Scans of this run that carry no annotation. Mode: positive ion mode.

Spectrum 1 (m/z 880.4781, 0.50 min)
msms = {100.083: 7.5, 116.043: 7.1, 243.156: 29.0, 306.232: 9.2, 312.207: 9.8, 339.093: 10.3, 357.103: 36.1, 358.106: 6.5, 395.321: 24.0, 421.300: 9.8, 439.312: 52.5, 440.315: 14.5, 442.160: 100.0, 443.163: 24.0, 444.159: 8.5, 753.377: 9.6, 754.379: 5.7, 880.477: 48.7}

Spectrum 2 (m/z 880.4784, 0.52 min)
msms = {100.083: 8.5, 116.044: 5.5, 150.069: 5.3, 182.098: 5.3, 243.156: 25.8, 306.233: 9.6, 312.207: 7.0, 339.092: 7.5, 357.103: 32.6, 395.321: 20.5, 421.301: 9.9, 439.312: 52.1, 440.316: 14.0, 442.160: 100.0, 443.163: 23.2, 444.163: 7.0, 753.377: 11.0, 880.477: 50.4}

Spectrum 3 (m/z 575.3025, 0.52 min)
msms = {162.070: 3.3, 174.071: 2.1, 333.070: 33.1, 334.073: 4.0, 348.094: 12.2, 380.086: 3.6, 389.136: 3.4, 401.172: 12.8, 402.176: 2.7, 417.168: 11.0, 418.173: 2.3, 461.195: 5.8, 473.196: 100.0, 474.199: 21.5, 475.202: 4.1, 557.294: 8.4, 558.294: 2.7, 575.303: 22.3}

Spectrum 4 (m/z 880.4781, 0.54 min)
msms = {100.083: 8.3, 116.043: 6.0, 182.098: 6.2, 243.156: 28.4, 306.233: 8.9, 312.207: 7.4, 339.092: 9.4, 357.103: 34.6, 358.106: 6.5, 395.320: 19.6, 421.301: 9.4, 439.312: 54.5, 440.316: 13.6, 442.160: 100.0, 443.163: 23.2, 444.160: 6.8, 753.377: 10.9, 880.477: 47.2}

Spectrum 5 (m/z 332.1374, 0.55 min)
msms = {81.002: 5.9, 95.056: 3.7, 98.031: 2.9, 136.051: 7.2, 140.083: 24.4, 150.070: 2.8, 150.105: 9.2, 152.084: 6.5, 164.048: 2.8, 164.122: 14.0, 178.104: 3.1, 192.120: 49.9, 193.122: 6.4, 220.117: 100.0, 221.120: 12.7, 242.100: 35.5, 243.103: 4.0, 332.137: 21.0}

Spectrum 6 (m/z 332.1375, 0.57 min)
msms = {81.002: 6.6, 95.056: 3.9, 98.031: 2.8, 105.041: 2.8, 136.052: 8.0, 140.083: 27.2, 150.068: 2.8, 150.105: 9.1, 152.084: 4.4, 164.123: 15.2, 178.103: 3.2, 192.120: 49.2, 193.123: 6.2, 220.117: 100.0, 221.120: 12.8, 242.100: 34.0, 243.103: 3.3, 332.137: 20.1}

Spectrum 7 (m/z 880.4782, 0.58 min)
msms = {100.083: 8.7, 156.079: 5.9, 243.156: 27.5, 306.232: 10.8, 312.207: 7.7, 339.093: 9.3, 357.104: 33.4, 395.321: 19.9, 421.301: 9.2, 439.312: 53.2, 440.315: 14.8, 442.160: 100.0, 443.163: 24.3, 444.160: 7.0, 638.312: 5.7, 753.375: 11.2, 795.423: 5.9, 880.477: 53.9}

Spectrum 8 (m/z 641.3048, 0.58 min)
msms = {112.994: 3.3, 220.117: 18.7, 221.121: 2.6, 242.101: 17.9, 243.104: 2.6, 332.138: 100.0, 333.141: 16.8, 334.145: 2.2}

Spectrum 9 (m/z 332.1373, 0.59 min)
msms = {81.002: 7.6, 91.024: 6.0, 105.042: 6.7, 121.038: 6.7, 131.060: 7.5, 136.051: 6.2, 140.083: 26.5, 150.105: 8.9, 152.084: 5.8, 164.123: 12.7, 178.104: 6.5, 192.120: 52.1, 193.122: 5.7, 220.116: 100.0, 221.121: 13.4, 242.100: 30.0, 274.167: 6.1, 332.137: 15.9}

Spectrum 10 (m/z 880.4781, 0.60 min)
msms = {100.083: 7.4, 116.044: 6.3, 243.156: 28.2, 306.232: 10.4, 312.207: 8.3, 339.092: 9.0, 357.104: 36.3, 358.106: 6.5, 395.320: 19.6, 421.301: 8.6, 439.312: 50.2, 440.315: 14.1, 442.160: 100.0, 443.162: 24.1, 444.159: 6.9, 638.311: 6.0, 753.375: 10.6, 880.477: 49.5}

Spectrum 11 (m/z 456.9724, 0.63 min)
msms = {219.158: 1.8, 251.140: 2.4, 255.135: 1.5, 304.982: 1.2, 306.979: 1.0, 330.063: 5.2, 331.067: 1.3, 332.061: 4.7, 362.055: 17.9, 363.058: 3.5, 364.053: 16.9, 365.055: 2.3, 399.901: 17.4, 400.903: 3.2, 401.898: 14.9, 402.904: 1.8, 455.196: 1.4, 456.973: 100.0}

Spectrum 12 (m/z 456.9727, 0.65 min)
msms = {162.070: 9.5, 163.073: 1.3, 203.126: 1.7, 219.158: 27.1, 220.162: 3.9, 251.141: 2.6, 255.136: 1.7, 330.063: 5.3, 332.061: 4.8, 362.054: 18.6, 363.059: 3.3, 364.053: 15.8, 365.056: 2.3, 399.900: 16.8, 400.905: 3.2, 401.898: 16.2, 402.902: 1.9, 456.973: 100.0}

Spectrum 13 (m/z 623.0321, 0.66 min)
msms = {289.933: 4.9, 331.946: 7.9, 351.952: 6.2, 393.964: 15.7, 413.971: 9.4, 415.968: 10.6, 455.983: 13.7, 457.980: 5.3, 475.992: 16.8, 477.986: 31.6, 478.984: 3.6, 540.005: 82.5, 541.007: 10.0, 558.016: 25.4, 623.032: 100.0}

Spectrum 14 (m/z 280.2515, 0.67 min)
msms = {96.051: 2.1, 110.069: 0.8, 122.070: 1.1, 124.086: 16.8, 125.090: 1.3, 136.088: 4.5, 148.089: 1.0, 150.105: 3.5, 152.085: 1.6, 153.092: 11.8, 154.098: 1.5, 234.207: 1.5, 252.218: 0.9, 262.240: 18.5, 263.243: 3.7, 264.253: 0.8, 278.236: 2.1, 280.251: 100.0}

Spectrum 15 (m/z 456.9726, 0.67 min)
msms = {162.070: 32.0, 163.073: 3.2, 203.125: 8.0, 219.158: 94.0, 220.162: 14.2, 222.132: 2.7, 251.140: 2.4, 330.063: 6.2, 332.061: 4.7, 362.055: 19.3, 363.059: 3.8, 364.053: 16.6, 365.056: 2.1, 399.900: 16.8, 400.904: 3.0, 401.899: 16.0, 402.901: 2.0, 456.973: 100.0}

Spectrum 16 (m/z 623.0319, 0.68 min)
msms = {289.933: 4.6, 331.945: 8.4, 351.953: 6.3, 393.964: 15.0, 413.971: 9.4, 415.967: 9.8, 455.984: 14.4, 457.980: 4.6, 475.990: 16.0, 477.986: 29.7, 540.004: 78.3, 541.006: 8.8, 558.015: 26.4, 623.032: 100.0}

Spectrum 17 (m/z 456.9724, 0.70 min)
msms = {162.070: 32.6, 163.073: 3.4, 203.126: 8.5, 219.158: 100.0, 220.161: 14.6, 222.133: 2.3, 244.098: 2.5, 251.142: 2.1, 330.063: 5.9, 332.061: 5.6, 362.055: 20.5, 363.058: 4.3, 364.053: 16.3, 365.057: 2.8, 399.901: 17.9, 400.902: 3.1, 401.898: 17.0, 456.973: 95.6}

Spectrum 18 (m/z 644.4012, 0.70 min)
msms = {100.083: 28.0, 133.077: 3.5, 146.095: 100.0, 147.097: 10.9, 149.109: 4.2, 153.031: 3.6, 179.051: 8.1, 259.119: 3.6, 421.253: 4.2, 532.362: 7.5, 548.356: 3.8, 559.306: 5.0, 566.367: 37.4, 567.371: 13.4, 568.373: 4.4, 626.391: 9.0, 627.394: 4.6, 644.401: 7.3}

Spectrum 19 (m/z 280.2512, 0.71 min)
msms = {96.051: 1.8, 124.086: 15.0, 125.090: 1.6, 133.004: 1.6, 136.088: 3.5, 150.105: 2.9, 153.092: 9.6, 215.069: 6.5, 216.073: 2.0, 237.099: 1.8, 243.066: 3.6, 244.072: 1.9, 252.124: 2.5, 261.079: 3.5, 262.240: 16.0, 263.243: 2.7, 278.236: 2.8, 280.251: 100.0}

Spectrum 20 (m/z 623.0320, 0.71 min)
msms = {269.923: 3.7, 289.931: 5.0, 331.945: 9.3, 351.953: 6.6, 393.965: 16.5, 413.972: 10.3, 415.967: 9.9, 455.983: 15.5, 457.978: 4.4, 475.990: 17.8, 477.985: 27.9, 540.004: 80.0, 541.007: 9.8, 558.016: 25.8, 623.031: 100.0}

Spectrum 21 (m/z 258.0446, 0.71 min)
msms = {79.022: 8.2, 105.042: 2.8, 107.021: 100.0, 108.025: 6.1, 117.043: 2.3, 135.997: 15.1, 143.062: 2.3, 151.994: 20.7, 163.995: 2.7, 215.068: 6.1}

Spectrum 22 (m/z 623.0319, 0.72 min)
msms = {269.924: 3.7, 289.932: 5.5, 331.945: 10.3, 333.940: 3.5, 351.953: 7.5, 353.948: 4.1, 393.964: 18.1, 413.972: 11.6, 415.967: 11.8, 455.984: 16.6, 457.978: 5.3, 475.990: 17.3, 477.986: 32.6, 478.986: 3.6, 540.004: 85.9, 541.006: 9.3, 558.015: 27.2, 623.031: 100.0}

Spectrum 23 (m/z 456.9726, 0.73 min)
msms = {162.070: 17.4, 163.073: 1.9, 203.126: 3.7, 219.158: 49.0, 220.162: 7.8, 244.097: 3.8, 251.141: 2.3, 330.063: 5.0, 332.062: 4.5, 362.055: 18.6, 363.058: 3.8, 364.052: 19.2, 365.058: 2.0, 399.900: 15.7, 400.904: 3.6, 401.898: 15.5, 402.903: 2.0, 456.973: 100.0}

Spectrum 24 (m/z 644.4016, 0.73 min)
msms = {100.083: 27.3, 107.057: 4.1, 133.076: 3.9, 146.094: 100.0, 147.097: 13.6, 149.109: 6.7, 179.050: 8.1, 287.076: 5.7, 532.359: 9.0, 548.356: 4.2, 559.305: 4.6, 566.367: 38.1, 567.368: 16.1, 568.380: 4.8, 626.387: 7.7, 641.261: 5.4, 642.268: 3.8, 644.400: 6.2}

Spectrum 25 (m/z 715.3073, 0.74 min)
msms = {86.065: 10.2, 216.085: 100.0, 217.089: 17.4, 244.119: 16.8, 406.095: 11.3, 491.186: 29.9, 519.180: 13.6, 588.241: 89.6, 589.246: 32.2, 590.245: 13.8, 616.237: 59.3, 617.241: 19.1, 618.245: 18.6, 687.313: 45.2, 688.316: 17.8, 712.381: 40.9, 713.384: 21.0, 715.307: 81.9}

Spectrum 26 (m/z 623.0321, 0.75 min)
msms = {269.925: 3.7, 287.936: 3.8, 289.930: 5.4, 290.914: 3.7, 331.944: 9.8, 351.952: 7.0, 393.964: 19.0, 395.959: 4.0, 413.971: 12.2, 415.967: 11.6, 455.983: 17.5, 457.979: 6.1, 475.990: 19.4, 477.986: 32.6, 540.004: 85.6, 541.007: 9.4, 558.016: 27.2, 623.031: 100.0}

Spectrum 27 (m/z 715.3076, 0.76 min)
msms = {86.065: 9.0, 144.079: 8.2, 216.085: 100.0, 217.089: 15.2, 244.118: 14.0, 391.216: 3.1, 491.187: 6.3, 588.242: 18.4, 589.246: 7.3, 590.242: 3.3, 616.237: 13.3, 617.242: 4.9, 618.244: 3.3, 687.312: 10.1, 688.315: 4.6, 712.382: 35.2, 713.384: 18.1, 715.308: 16.9}

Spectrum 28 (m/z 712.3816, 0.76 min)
msms = {86.065: 8.6, 134.072: 2.4, 144.078: 6.5, 216.086: 100.0, 217.088: 14.2, 244.119: 14.4, 245.123: 2.5, 317.128: 2.0, 391.217: 4.4, 491.187: 4.5, 588.242: 13.8, 589.247: 3.0, 616.239: 8.5, 617.242: 2.2, 687.313: 7.0, 688.312: 2.1, 712.382: 37.3}

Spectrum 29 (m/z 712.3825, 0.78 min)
msms = {86.065: 11.2, 134.072: 2.1, 144.079: 7.1, 216.085: 100.0, 217.089: 15.4, 244.119: 12.8, 391.216: 4.0, 588.242: 5.6, 616.238: 2.9, 687.312: 2.2, 712.382: 32.3}

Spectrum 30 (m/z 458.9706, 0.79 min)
msms = {100.083: 4.9, 105.041: 3.9, 219.158: 5.3, 244.098: 100.0, 245.101: 19.9, 326.181: 4.8, 330.061: 5.0, 358.152: 5.4, 362.054: 17.3, 364.055: 14.5, 376.162: 60.9, 377.167: 15.6, 399.901: 15.5, 401.898: 12.2, 456.972: 94.4, 457.217: 3.9, 457.251: 5.9, 458.971: 82.8}

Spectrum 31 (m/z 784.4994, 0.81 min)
msms = {183.130: 43.1, 211.127: 38.7, 280.154: 40.0, 298.165: 68.3, 314.197: 38.0, 358.204: 21.9, 383.258: 25.7, 393.244: 58.7, 411.255: 100.0, 412.257: 23.1, 524.342: 89.9, 525.345: 28.2, 558.327: 24.8, 637.430: 50.2, 653.403: 22.7, 671.414: 53.0, 672.418: 22.7, 784.500: 48.5}

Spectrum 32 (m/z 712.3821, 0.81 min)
msms = {86.066: 9.1, 144.079: 6.2, 216.085: 100.0, 217.089: 16.0, 244.119: 14.1, 335.208: 3.1, 379.215: 3.1, 391.217: 4.8, 399.115: 4.7, 411.719: 2.0, 712.381: 33.9}

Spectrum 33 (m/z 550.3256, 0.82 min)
msms = {100.083: 100.0, 101.087: 8.1, 103.025: 2.2, 114.101: 2.6, 131.024: 46.7, 132.028: 6.2, 146.095: 2.4, 162.070: 3.6, 176.087: 6.0, 199.162: 15.2, 227.160: 5.4, 306.139: 47.1, 307.141: 12.9, 411.720: 3.5, 423.221: 6.5, 550.325: 15.1}

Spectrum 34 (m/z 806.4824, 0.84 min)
msms = {411.720: 4.4, 412.222: 2.0, 412.723: 0.7, 413.222: 0.5, 778.489: 1.1, 788.472: 2.9, 789.473: 1.2, 803.472: 0.6, 803.975: 0.7, 804.476: 0.5, 806.482: 100.0}

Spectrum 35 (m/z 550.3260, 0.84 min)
msms = {86.066: 5.6, 100.083: 100.0, 101.087: 7.3, 103.025: 3.2, 114.064: 4.4, 131.025: 47.1, 132.028: 5.2, 142.063: 7.1, 146.095: 6.9, 162.070: 6.1, 176.087: 7.8, 199.163: 15.8, 227.160: 8.8, 306.138: 57.9, 307.143: 12.1, 423.224: 6.7, 437.238: 5.4, 550.327: 19.5}

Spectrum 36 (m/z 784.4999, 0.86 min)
msms = {183.130: 44.7, 211.127: 38.8, 227.160: 20.2, 280.153: 45.5, 298.166: 73.5, 314.197: 35.3, 383.259: 23.9, 393.243: 59.3, 411.255: 100.0, 412.259: 21.7, 524.343: 76.3, 525.346: 24.8, 558.327: 23.0, 637.429: 42.6, 653.403: 19.1, 671.414: 46.2, 672.418: 20.0, 784.499: 43.7}

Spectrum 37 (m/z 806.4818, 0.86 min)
msms = {366.099: 0.8, 391.238: 0.6, 398.233: 0.5, 399.113: 0.6, 411.720: 3.7, 412.221: 2.1, 412.725: 0.8, 419.705: 1.0, 431.236: 0.6, 433.250: 0.6, 435.266: 0.8, 463.148: 2.8, 464.150: 0.9, 778.487: 0.9, 788.473: 2.9, 789.473: 1.3, 806.482: 100.0}

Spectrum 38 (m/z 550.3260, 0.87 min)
msms = {86.065: 8.5, 100.083: 100.0, 101.087: 8.2, 103.026: 4.8, 114.064: 11.9, 131.024: 53.3, 142.062: 9.4, 146.094: 7.3, 162.070: 6.4, 176.087: 9.1, 199.162: 19.9, 227.160: 8.0, 306.138: 65.6, 307.142: 14.5, 411.719: 3.9, 423.221: 6.1, 437.239: 8.5, 550.327: 16.8}

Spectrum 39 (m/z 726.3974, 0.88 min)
msms = {100.083: 49.7, 101.086: 3.9, 131.025: 2.8, 144.078: 9.7, 146.094: 2.2, 188.087: 2.4, 216.085: 100.0, 217.088: 14.8, 218.122: 6.2, 244.119: 12.2, 276.147: 2.5, 405.233: 11.0, 406.237: 2.4, 581.284: 4.3, 726.398: 61.1}

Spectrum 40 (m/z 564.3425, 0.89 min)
msms = {100.083: 10.3, 114.101: 100.0, 115.104: 8.0, 131.024: 6.5, 306.138: 5.5, 564.341: 10.1}

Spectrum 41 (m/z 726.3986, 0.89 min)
msms = {100.083: 54.2, 101.087: 3.8, 131.025: 2.9, 144.079: 8.5, 146.094: 2.7, 188.088: 2.6, 216.085: 100.0, 217.089: 15.8, 218.123: 6.1, 244.119: 11.8, 276.147: 2.2, 381.198: 2.2, 405.232: 10.0, 406.236: 3.3, 581.286: 4.9, 726.398: 61.8}

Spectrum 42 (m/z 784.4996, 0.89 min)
msms = {183.130: 41.8, 211.127: 34.5, 280.154: 42.5, 298.165: 61.8, 314.198: 36.3, 358.204: 22.4, 383.258: 27.5, 393.244: 55.9, 411.255: 100.0, 412.257: 21.9, 427.286: 22.8, 496.346: 24.3, 524.343: 87.8, 525.344: 28.8, 540.317: 25.7, 637.430: 44.8, 671.413: 57.4, 784.500: 42.4}

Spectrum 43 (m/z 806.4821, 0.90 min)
msms = {333.194: 3.8, 357.195: 3.5, 366.101: 6.4, 375.206: 2.4, 395.170: 2.3, 413.197: 4.8, 415.204: 3.1, 419.231: 2.6, 427.199: 2.9, 431.141: 3.5, 431.239: 3.8, 435.267: 3.3, 445.136: 4.8, 463.146: 22.0, 464.154: 6.7, 465.151: 4.4, 788.474: 2.9, 806.483: 100.0}

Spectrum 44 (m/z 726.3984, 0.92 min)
msms = {100.083: 45.4, 101.087: 3.0, 144.078: 9.0, 146.094: 2.7, 188.089: 2.1, 216.085: 100.0, 217.089: 13.8, 218.122: 4.7, 244.118: 11.7, 276.147: 2.1, 405.233: 9.8, 406.235: 2.8, 581.286: 3.4, 664.368: 5.4, 726.397: 59.7}

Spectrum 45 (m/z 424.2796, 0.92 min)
msms = {105.041: 5.7, 112.085: 12.7, 119.058: 7.3, 135.056: 20.8, 145.077: 4.2, 147.058: 4.3, 147.093: 8.2, 149.037: 21.0, 156.116: 9.7, 175.091: 100.0, 176.095: 14.6, 231.065: 17.9, 266.118: 4.7, 307.159: 14.4, 342.197: 32.5, 343.201: 6.1, 373.112: 7.4, 424.279: 88.2}

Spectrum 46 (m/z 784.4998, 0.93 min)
msms = {183.130: 41.4, 211.126: 43.1, 227.160: 25.1, 280.153: 40.3, 298.167: 52.9, 314.200: 31.6, 357.197: 24.4, 383.259: 27.2, 393.243: 57.3, 411.255: 100.0, 463.146: 34.2, 478.287: 25.1, 524.345: 60.4, 558.329: 28.0, 637.431: 42.2, 671.411: 35.0, 672.417: 30.0, 784.495: 36.9}

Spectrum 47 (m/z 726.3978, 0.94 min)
msms = {100.083: 49.7, 144.077: 7.1, 146.095: 5.9, 162.071: 3.4, 216.086: 100.0, 217.089: 15.7, 218.121: 6.2, 223.005: 3.7, 244.119: 10.2, 245.122: 3.4, 333.194: 4.4, 357.196: 4.1, 393.256: 3.4, 405.232: 11.4, 581.286: 4.9, 664.370: 14.5, 665.371: 5.3, 726.400: 55.5}

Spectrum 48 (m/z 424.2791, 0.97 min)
msms = {105.040: 7.7, 112.085: 15.8, 119.059: 5.9, 135.056: 25.5, 147.096: 11.1, 149.036: 15.8, 161.075: 6.4, 175.091: 100.0, 176.095: 13.9, 231.065: 13.9, 244.098: 6.8, 245.083: 7.4, 307.159: 12.7, 340.163: 6.1, 342.197: 27.1, 373.116: 6.9, 422.242: 12.7, 424.279: 87.6}

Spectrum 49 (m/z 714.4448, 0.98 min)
msms = {93.040: 16.5, 107.058: 18.1, 109.072: 26.9, 119.059: 16.7, 121.074: 23.0, 135.055: 23.3, 146.094: 100.0, 153.032: 17.4, 157.079: 16.0, 173.077: 19.3, 189.107: 16.8, 236.060: 17.4, 333.197: 19.2, 375.206: 23.3, 437.186: 21.6, 533.308: 53.9, 534.308: 19.2, 535.313: 17.9}

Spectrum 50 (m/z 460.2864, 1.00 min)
msms = {91.024: 16.4, 104.042: 22.3, 107.058: 20.2, 117.043: 15.0, 121.040: 19.4, 135.057: 15.0, 147.056: 23.0, 149.036: 15.9, 244.098: 64.0, 245.104: 18.1, 314.181: 18.8, 315.187: 15.7, 360.131: 21.4, 376.161: 42.8, 378.144: 17.7, 457.247: 21.5, 458.245: 46.0, 460.284: 100.0}

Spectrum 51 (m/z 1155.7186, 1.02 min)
msms = {114.101: 62.7, 115.104: 4.9, 306.137: 3.9, 578.358: 100.0, 579.361: 38.8, 580.364: 8.6}

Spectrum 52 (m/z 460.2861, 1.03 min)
msms = {107.021: 15.0, 130.098: 28.1, 135.057: 18.4, 145.078: 13.8, 147.093: 13.6, 149.036: 13.7, 175.092: 16.7, 200.109: 13.5, 236.059: 25.1, 244.099: 39.7, 245.099: 14.1, 315.183: 17.8, 360.131: 27.9, 376.159: 23.2, 378.144: 20.2, 457.247: 18.5, 458.244: 36.7, 460.286: 100.0}

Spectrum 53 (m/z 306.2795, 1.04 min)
msms = {83.054: 1.3, 100.083: 2.1, 103.025: 0.8, 125.081: 10.1, 126.085: 0.5, 131.024: 2.5, 142.110: 5.2, 207.169: 1.1, 224.196: 13.0, 225.198: 1.9, 306.280: 100.0}

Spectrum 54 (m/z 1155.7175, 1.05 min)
msms = {114.101: 63.5, 115.104: 4.7, 306.139: 3.5, 578.358: 100.0, 579.361: 37.2, 580.364: 6.8}

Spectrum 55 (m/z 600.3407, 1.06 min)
msms = {114.101: 17.9, 131.024: 8.9, 146.093: 4.2, 154.061: 11.5, 164.047: 18.0, 176.087: 2.3, 182.098: 2.7, 277.177: 32.3, 278.179: 6.4, 295.189: 4.7, 306.138: 5.0, 328.122: 33.3, 329.126: 5.9, 346.133: 10.4, 347.139: 2.3, 487.215: 3.8, 597.299: 2.3, 600.340: 100.0}

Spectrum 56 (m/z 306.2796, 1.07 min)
msms = {83.054: 1.7, 100.083: 2.1, 125.082: 10.5, 126.086: 0.8, 131.024: 0.8, 142.111: 5.7, 207.168: 1.1, 224.196: 13.6, 225.199: 2.0, 306.280: 100.0}

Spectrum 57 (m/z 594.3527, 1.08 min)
msms = {86.065: 4.2, 114.101: 100.0, 115.104: 8.6, 131.024: 25.9, 132.028: 2.9, 140.083: 10.4, 158.096: 53.7, 159.099: 5.5, 168.081: 24.6, 169.084: 2.7, 176.087: 3.3, 182.134: 5.2, 210.132: 13.1, 211.138: 4.5, 289.200: 4.8, 306.138: 28.5, 307.141: 6.8, 594.353: 22.0}

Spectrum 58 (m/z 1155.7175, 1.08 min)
msms = {114.101: 60.6, 115.104: 5.2, 306.138: 4.1, 578.358: 100.0, 579.361: 36.3, 580.364: 8.1}

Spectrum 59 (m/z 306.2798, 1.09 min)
msms = {83.054: 1.9, 100.083: 2.1, 125.082: 10.4, 126.085: 0.7, 131.024: 0.8, 142.111: 5.8, 207.168: 1.2, 224.196: 13.8, 225.200: 1.7, 306.280: 100.0}

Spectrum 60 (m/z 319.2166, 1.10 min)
msms = {105.042: 11.8, 109.073: 8.8, 119.059: 9.0, 143.062: 7.8, 145.078: 15.0, 147.094: 59.5, 148.098: 7.2, 159.095: 16.0, 161.110: 14.2, 171.097: 12.3, 173.111: 7.5, 199.130: 13.6, 239.092: 8.7, 245.212: 11.5, 255.197: 74.5, 256.199: 9.6, 273.208: 100.0, 274.212: 17.9}

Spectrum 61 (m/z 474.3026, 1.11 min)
msms = {72.048: 26.0, 97.037: 2.4, 100.083: 100.0, 101.087: 4.3, 105.041: 6.2, 116.043: 3.4, 118.060: 26.6, 119.060: 3.6, 131.062: 2.5, 135.055: 3.2, 145.078: 3.5, 146.094: 7.8, 147.055: 2.4, 161.073: 3.4, 162.070: 3.0, 471.232: 4.0, 472.255: 3.3, 474.302: 86.4}

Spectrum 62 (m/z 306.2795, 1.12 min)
msms = {83.054: 1.8, 100.083: 2.0, 125.082: 10.4, 126.085: 0.9, 142.111: 5.9, 143.114: 0.5, 179.974: 0.6, 207.169: 1.1, 207.971: 0.5, 224.196: 13.7, 225.199: 1.8, 306.280: 100.0}

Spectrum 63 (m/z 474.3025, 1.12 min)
msms = {72.047: 42.4, 73.051: 2.4, 91.025: 2.9, 97.036: 4.6, 100.083: 78.7, 101.087: 7.6, 117.044: 3.6, 118.060: 43.8, 119.062: 2.7, 131.022: 2.4, 135.055: 2.4, 146.094: 6.0, 162.071: 3.4, 219.096: 2.5, 219.158: 3.3, 471.230: 2.6, 471.267: 3.1, 474.302: 100.0}

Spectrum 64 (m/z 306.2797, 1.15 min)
msms = {83.054: 1.7, 100.083: 1.9, 125.082: 10.8, 126.085: 0.7, 142.110: 5.5, 179.975: 0.8, 207.168: 1.2, 207.971: 0.7, 224.196: 13.4, 225.199: 1.8, 306.280: 100.0}

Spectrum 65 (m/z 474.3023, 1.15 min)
msms = {69.035: 2.6, 72.047: 38.4, 73.050: 2.9, 100.083: 52.0, 101.087: 4.1, 105.040: 3.4, 118.060: 43.1, 119.062: 6.3, 129.044: 2.9, 131.060: 2.4, 143.062: 3.5, 145.077: 3.4, 146.094: 6.4, 219.158: 6.7, 232.141: 3.0, 471.317: 2.4, 472.272: 2.6, 474.302: 100.0}

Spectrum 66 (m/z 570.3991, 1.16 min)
msms = {100.083: 25.5, 109.073: 4.7, 119.059: 2.8, 121.075: 3.7, 146.094: 100.0, 147.097: 9.8, 149.110: 4.3, 159.095: 4.3, 173.111: 3.2, 175.128: 3.1, 177.107: 3.6, 195.120: 6.7, 199.078: 3.8, 261.135: 4.1, 287.225: 3.5, 552.387: 55.3, 553.391: 20.1, 554.392: 4.1}

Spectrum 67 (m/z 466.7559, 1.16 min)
msms = {100.083: 100.0, 116.044: 54.7, 121.038: 40.4, 135.056: 14.1, 136.037: 54.6, 137.022: 28.8, 137.108: 12.4, 162.069: 11.8, 168.026: 33.3, 182.098: 21.4, 201.106: 11.9, 208.062: 21.7, 243.155: 18.3, 292.162: 44.5, 407.233: 15.7, 441.253: 65.1, 442.255: 21.0, 465.229: 12.3}

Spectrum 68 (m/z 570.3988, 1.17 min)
msms = {100.083: 25.0, 109.074: 4.3, 119.059: 2.9, 121.075: 3.5, 146.094: 100.0, 147.097: 10.5, 149.109: 5.6, 159.095: 3.3, 175.128: 3.0, 177.108: 3.7, 195.120: 8.9, 199.079: 3.5, 261.135: 3.2, 287.225: 4.6, 534.377: 2.9, 552.388: 57.8, 553.391: 20.7, 554.395: 4.4}

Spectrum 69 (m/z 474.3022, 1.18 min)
msms = {72.047: 38.4, 73.051: 3.2, 86.065: 2.6, 100.083: 48.1, 101.087: 3.0, 105.041: 3.0, 117.042: 2.8, 118.059: 40.5, 119.062: 2.8, 121.040: 2.9, 147.056: 3.1, 157.079: 4.2, 162.070: 3.7, 219.159: 3.8, 232.136: 2.5, 472.266: 5.1, 472.306: 3.1, 474.302: 100.0}

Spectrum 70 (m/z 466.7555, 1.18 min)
msms = {100.083: 100.0, 116.044: 43.9, 121.040: 30.5, 135.055: 13.0, 136.037: 55.0, 137.021: 24.4, 137.108: 11.1, 156.079: 10.4, 162.070: 10.7, 168.026: 32.0, 182.098: 17.8, 201.105: 11.9, 208.062: 12.4, 243.157: 12.6, 292.162: 34.1, 407.228: 12.4, 441.253: 55.4, 442.257: 20.2}

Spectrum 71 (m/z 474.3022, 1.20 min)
msms = {72.047: 43.0, 86.065: 5.2, 97.034: 3.3, 100.083: 36.8, 101.086: 3.1, 105.041: 6.4, 118.060: 45.2, 119.060: 4.0, 129.067: 3.4, 131.062: 4.0, 155.064: 3.8, 162.070: 3.8, 177.071: 2.8, 219.159: 6.1, 471.235: 3.4, 472.268: 3.3, 472.315: 3.6, 474.302: 100.0}

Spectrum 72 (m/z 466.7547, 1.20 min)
msms = {100.083: 100.0, 116.044: 44.8, 121.039: 31.0, 136.038: 50.4, 137.022: 25.0, 137.109: 14.2, 161.110: 12.1, 168.026: 26.9, 182.043: 13.1, 182.096: 19.6, 208.061: 14.8, 243.155: 20.0, 268.158: 13.6, 292.160: 44.5, 407.232: 20.0, 441.252: 59.1, 442.257: 27.2, 465.252: 17.3}

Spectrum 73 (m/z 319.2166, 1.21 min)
msms = {105.005: 32.7, 105.041: 26.0, 107.058: 21.1, 109.073: 24.6, 119.059: 19.8, 121.074: 21.6, 135.092: 18.6, 145.078: 20.1, 147.093: 59.0, 149.109: 27.5, 159.095: 18.8, 163.017: 32.0, 173.112: 24.0, 199.130: 16.8, 255.197: 72.1, 256.200: 21.2, 273.209: 100.0, 274.211: 17.1}

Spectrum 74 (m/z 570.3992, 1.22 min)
msms = {95.056: 3.8, 100.083: 30.9, 109.073: 4.4, 119.058: 3.9, 121.075: 4.8, 146.094: 100.0, 147.097: 10.3, 149.109: 3.9, 159.095: 3.6, 173.113: 3.1, 175.128: 3.4, 177.108: 3.1, 195.119: 7.7, 261.135: 4.6, 287.226: 4.7, 552.386: 54.2, 553.390: 19.3, 554.390: 3.8}

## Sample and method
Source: Moorena bouillonii
Instrument: impact HD
Extract: dichloromethane-methanol (2:1)
Shrimp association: nonshrimp
Setting: Guam
Material: cyanobacterial biomass
Latitude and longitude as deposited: 13.44 N, 144.64 E
Dataset: Moorena bouillonii extracts
MassIVE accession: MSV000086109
